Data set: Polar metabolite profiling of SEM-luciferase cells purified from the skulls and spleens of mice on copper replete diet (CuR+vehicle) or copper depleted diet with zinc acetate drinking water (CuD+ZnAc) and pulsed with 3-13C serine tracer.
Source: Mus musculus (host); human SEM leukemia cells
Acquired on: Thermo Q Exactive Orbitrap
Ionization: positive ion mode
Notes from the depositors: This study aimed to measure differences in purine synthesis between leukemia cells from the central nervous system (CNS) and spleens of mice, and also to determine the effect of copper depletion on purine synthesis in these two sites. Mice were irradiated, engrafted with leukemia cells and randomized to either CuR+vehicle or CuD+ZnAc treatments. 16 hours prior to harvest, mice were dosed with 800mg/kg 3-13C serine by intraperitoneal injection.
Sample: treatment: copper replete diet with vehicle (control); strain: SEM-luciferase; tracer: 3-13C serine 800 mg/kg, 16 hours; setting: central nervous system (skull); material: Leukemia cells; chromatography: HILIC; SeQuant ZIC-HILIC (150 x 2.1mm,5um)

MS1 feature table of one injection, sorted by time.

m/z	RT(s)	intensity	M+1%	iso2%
396.177	712	1.1e5	-	-
228.118	712	1.0e5	-	-
432.255	712	1.0e5	-	-
378.047	713	1.1e6	16	-
827.891	713	9.4e5	165	-
362.968	713	5.2e5	-	-
387.012	713	4.5e5	-	-
127.038	713	4.4e5	-	-
830.558	713	3.3e5	62	-
152.091	713	2.5e5	-	-
823.731	713	2.4e5	-	-
210.059	713	2.2e5	-	-
712.616	713	2.1e5	-	-
213.014	713	2.0e5	-	-
184.064	713	1.8e5	-	-
269.021	713	1.7e5	-	-
154.044	713	1.2e5	-	-
546.953	713	1.1e5	-	-
383.003	714	9.2e5	16	-
827.724	714	4.2e5	-	-
153.040	714	3.9e5	-	-
205.153	714	3.9e5	-	-
437.067	714	3.0e5	-	-
230.986	714	2.6e5	-	-
398.974	714	2.5e5	-	-
829.060	714	2.3e5	-	-
264.064	714	2.1e5	-	-
207.003	714	1.8e5	-	-
966.951	714	1.2e5	-	-
216.193	714	1.1e5	-	-
624.977	715	1.7e5	-	-
996.682	715	1.5e5	-	-
112.050	716	6.0e5	-	-
823.398	716	1.7e5	124	-
129.065	716	1.0e5	-	-
828.058	717	1.4e6	-	-
830.892	717	3.9e5	38	-
830.476	717	1.9e5	-	-
358.013	717	1.4e5	-	-
823.956	717	1.4e5	-	-
831.394	717	1.3e5	91	-
988.290	717	1.3e5	-	-
322.979	719	6.8e5	-	-
823.564	719	2.4e5	87	-
628.032	719	2.1e5	-	-
266.959	719	1.7e5	-	-
210.183	719	1.0e5	-	-
324.045	720	1.9e5	-	-
766.747	720	1.7e5	-	-
266.043	720	1.6e5	-	-
527.923	720	1.5e5	-	-
165.018	720	1.4e5	-	-
829.226	720	1.2e5	-	-
831.225	721	2.4e5	-	-
824.066	721	1.6e5	-	-
405.006	721	1.1e5	-	-
259.931	721	1.1e5	-	-
206.053	722	4.3e5	-	-
284.982	723	1.6e5	-	-
184.066	723	1.1e5	-	-
384.948	723	1.0e5	-	-
243.959	724	5.1e5	-	-
181.990	724	1.0e5	-	-
298.176	724	1.0e5	-	-
234.072	727	2.5e5	-	-
147.112	727	2.2e5	-	-
368.297	727	1.1e5	-	-
370.994	727	1.1e5	-	-
295.142	727	1.1e5	-	-
287.242	727	1.1e5	-	-
110.071	727	1.0e5	-	-
428.059	728	4.3e5	-	-
352.987	728	1.2e5	-	-
618.290	728	1.1e5	-	-
176.139	729	7.5e5	-	-
396.373	729	2.7e5	-	-
157.079	729	1.3e5	-	-
271.219	729	1.2e5	-	-
427.062	729	1.2e5	-	-
340.012	729	1.1e5	-	-
542.025	733	1.4e5	-	-
112.086	733	1.1e5	-	-
463.045	733	1.0e5	-	-
245.053	733	1.0e5	-	-
315.068	734	3.0e5	-	-
486.033	735	7.7e5	24	-
263.080	735	7.5e5	14	-
344.033	735	3.8e5	-	-
252.066	735	2.2e5	-	-
480.069	735	1.8e5	-	-
399.123	735	1.5e5	-	-
988.624	735	1.2e5	-	-
402.066	736	1.0e6	15	-
351.134	736	1.9e5	-	-
508.011	736	1.1e5	-	-
407.021	738	5.3e5	13	-
185.128	738	2.9e5	-	-
933.807	743	1.7e5	-	-
357.233	745	2.0e5	-	-
446.057	745	1.7e5	-	-
142.938	745	1.6e5	-	-
614.982	745	1.4e5	-	-
621.034	745	1.4e5	-	-
623.284	745	1.1e5	-	-
164.920	745	1.1e5	-	-
828.726	746	1.2e5	-	-
988.447	746	1.1e5	-	-
988.504	748	2.7e5	-	-
988.742	748	2.0e5	-	-
429.363	748	1.0e5	-	-
334.063	749	1.8e5	-	-
623.409	750	1.2e5	-	-
412.918	753	1.3e5	-	-
621.785	753	1.1e5	-	-
137.070	755	6.8e5	11	-
390.939	755	4.3e5	-	-
567.928	755	3.7e5	19	-
563.943	755	1.4e5	-	-
586.959	755	1.2e5	-	-
664.982	755	1.1e5	-	-
446.069	756	2.1e5	-	-
152.056	757	5.5e5	-	-
561.921	757	1.2e5	-	-
117.073	758	2.6e5	-	-
192.141	758	2.5e5	-	-
706.049	758	2.0e5	-	-
119.085	758	1.6e5	-	-
386.073	758	1.5e5	-	-
656.053	758	1.4e5	-	-
97.028	760	1.2e5	-	-
308.079	762	2.5e5	-	-
364.048	762	2.4e5	-	-
256.999	762	2.0e5	-	-
988.686	762	1.7e5	-	-
988.740	762	1.4e5	-	-
70.065	763	2.0e5	-	-
251.035	763	1.0e5	-	-
115.086	764	9.9e5	-	-
134.100	764	2.1e5	-	-
988.564	766	1.6e5	-	-
250.032	767	9.6e5	-	-
382.111	767	1.0e5	-	-
598.033	769	5.8e5	23	-
189.134	770	1.3e6	10	-
404.987	770	5.9e5	12	-
255.091	770	1.8e5	-	-
243.152	770	1.2e5	-	-
602.989	771	2.0e5	-	-
366.048	773	1.0e6	13	-
331.015	773	2.0e5	-	-
371.003	774	4.0e5	-	-
711.901	774	1.6e5	-	-
119.085	777	1.4e5	-	-
618.290	779	1.1e5	-	-
828.560	784	1.3e5	-	-
477.033	785	4.9e5	-	-
144.101	786	1.8e5	-	-
119.085	789	1.6e5	-	-
499.015	789	1.2e5	-	-
118.081	796	1.0e5	-	-
164.920	799	1.7e5	-	-
618.040	799	1.6e5	-	-
118.090	799	1.2e5	-	-
449.311	801	1.6e5	-	-
164.929	801	1.1e5	-	-
367.075	803	1.0e6	-	-
309.029	803	2.5e5	-	-
128.953	803	2.1e5	-	-
617.789	803	1.4e5	-	-
142.947	803	1.3e5	-	-
162.008	805	1.5e5	-	-
114.115	805	1.3e5	-	-
443.279	808	3.0e5	-	-
325.146	810	4.1e5	-	-
429.264	810	3.0e5	-	-
388.003	810	1.9e5	-	-
457.294	810	1.5e5	-	-
382.323	810	1.0e5	-	-
463.977	811	2.3e5	-	-
705.906	811	1.4e5	-	-
473.235	811	1.2e5	-	-
163.111	811	1.1e5	-	-
366.022	812	8.1e5	-	-
119.085	812	1.8e5	-	-
469.101	812	1.4e5	-	-
184.060	812	1.0e5	-	-
344.020	813	1.7e5	-	-
688.080	813	1.4e5	-	-
293.088	813	1.3e5	-	-
150.127	813	1.0e5	-	-
681.069	814	3.7e5	-	-
73.902	814	2.5e5	-	-
73.901	814	1.9e5	-	-
268.037	814	1.5e5	-	-
409.123	814	1.3e5	-	-
785.047	814	1.3e5	-	-
299.076	814	1.2e5	-	-
383.110	814	1.2e5	-	-
380.110	815	1.2e6	19	-
176.033	815	3.2e5	-	-
